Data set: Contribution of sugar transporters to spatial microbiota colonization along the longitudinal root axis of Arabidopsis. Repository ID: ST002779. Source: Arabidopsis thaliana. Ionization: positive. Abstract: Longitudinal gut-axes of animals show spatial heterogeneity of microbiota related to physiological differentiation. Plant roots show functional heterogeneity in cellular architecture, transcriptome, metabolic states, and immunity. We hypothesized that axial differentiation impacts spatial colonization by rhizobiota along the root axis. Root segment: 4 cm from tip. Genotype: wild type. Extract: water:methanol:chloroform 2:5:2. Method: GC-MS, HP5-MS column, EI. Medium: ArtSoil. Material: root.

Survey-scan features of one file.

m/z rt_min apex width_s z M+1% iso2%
77.024 5.24 3.2e5 2 1 12 -
184.046 5.24 2.1e5 1 1 10 4
134.047 5.24 1.5e5 1 1 10 4
214.058 5.24 8.6e4 1 1 12 5
146.086 5.26 5.2e4 9 - - -
86.044 5.26 3.2e4 11 - - -
73.049 5.27 8.3e5 1 - - -
200.078 5.27 5.3e5 1 1 12 4
75.029 5.27 3.8e5 14 - - -
68.997 5.27 9.0e4 11 - - -
89.044 5.27 8.5e4 1 1 10 -
74.050 5.27 7.8e4 1 - - -
108.029 5.27 6.9e4 1 1 5 40
80.035 5.27 6.3e4 1 - - -
88.060 5.27 4.9e4 1 - - -
199.058 5.27 4.7e4 1 - - -
76.028 5.27 3.0e4 16 - - -
79.044 5.28 1.4e5 110 - - -
148.073 5.28 3.3e4 13 - - -
281.061 5.30 9.6e5 1 1 29 17
265.029 5.30 1.6e5 1 1 27 20
248.996 5.30 9.2e4 1 - - -
207.040 5.30 5.0e4 1 1 19 15
192.991 5.30 5.0e4 1 - - -
191.012 5.30 4.9e4 1 1 21 -
133.020 5.30 4.8e4 1 - - -
221.092 5.30 4.0e5 1 1 22 12
263.121 5.30 7.0e4 1 1 24 -
132.087 5.37 3.7e4 1 - - -
113.057 5.47 2.8e5 1 1 9 4
281.061 5.53 6.4e4 1 1 29 16
73.049 5.57 3.1e5 1 - - -
89.042 5.57 7.6e4 1 1 9 -
104.056 5.57 5.4e4 1 - - -
74.048 5.57 4.6e4 1 - - -
102.041 5.75 1.0e5 1 1 8 4
130.073 5.75 4.8e4 2 - - -
175.109 5.75 4.5e4 1 1 13 5
152.059 5.83 1.9e5 1 1 12 4
166.075 5.83 3.2e4 1 - - -
208.040 5.86 8.0e4 1 - - -
209.036 5.86 5.7e4 1 - - -
207.040 5.86 4.2e5 1 - - -
73.049 5.86 1.9e5 2 - - -
295.114 5.86 1.1e5 1 1 30 17
207.041 6.06 9.0e5 1 - - -
295.115 6.06 2.4e5 1 1 29 17
208.041 6.06 1.9e5 1 - - -
209.037 6.06 1.3e5 1 - - -
191.009 6.06 5.3e4 1 - - -
225.051 6.06 4.4e4 1 1 20 14
73.050 6.06 4.2e5 2 1 8 -
77.025 6.07 1.8e5 2 - - -
130.073 6.07 1.2e5 1 - - -
134.048 6.07 1.1e5 2 1 10 5
199.071 6.07 7.7e4 1 1 11 -
107.021 6.07 6.6e4 1 1 6 2
184.047 6.07 6.5e4 1 1 10 5
110.025 6.07 3.1e4 1 1 5 -
190.091 6.10 1.4e5 1 - - -
149.061 6.10 1.2e5 1 - - -
131.040 6.10 4.2e4 1 1 14 -
192.098 6.10 3.3e4 1 - - -
147.072 6.11 8.8e5 1 1 16 -
73.050 6.11 8.3e5 1 1 8 -
117.078 6.11 4.2e5 1 1 11 4
191.099 6.11 1.6e5 1 - - -
66.023 6.11 6.1e4 1 - - -
133.045 6.11 4.3e4 1 - - -
219.095 6.11 4.1e4 1 1 18 8
131.093 6.13 1.3e5 1 1 11 4
184.047 6.13 5.0e4 2 1 11 4
110.025 6.13 4.4e4 1 1 5 -
200.079 6.13 3.8e4 1 1 13 5
173.106 6.20 4.3e4 1 1 15 5
73.049 6.26 1.3e5 2 - - -
149.060 6.26 3.1e4 2 - - -
72.083 6.39 4.1e4 1 - - -
116.093 6.57 8.5e4 2 1 10 4
281.061 6.80 4.2e4 1 1 27 17
73.049 6.89 1.2e5 2 1 9 -
100.025 7.01 3.5e5 1 1 10 -
74.050 7.01 3.0e5 1 - - -
134.055 7.01 2.1e5 1 - - -
135.050 7.01 1.3e5 1 - - -
150.058 7.01 9.4e4 1 - - -
117.023 7.01 6.4e4 1 - - -
60.034 7.01 4.0e4 1 - - -
76.030 7.01 3.4e4 2 - - -
147.072 7.02 4.4e6 1 1 17 -
73.050 7.02 3.1e6 1 - - -
133.055 7.02 1.4e6 1 - - -
220.091 7.02 8.2e5 1 1 18 8
235.115 7.02 7.2e5 1 1 19 9
149.060 7.02 6.8e5 1 - - -
75.032 7.02 4.2e5 2 - - -
205.103 7.02 4.1e5 1 1 17 8
131.040 7.02 3.5e5 1 - - -
160.031 7.02 3.4e5 1 1 14 7
146.086 7.02 3.3e5 1 - - -
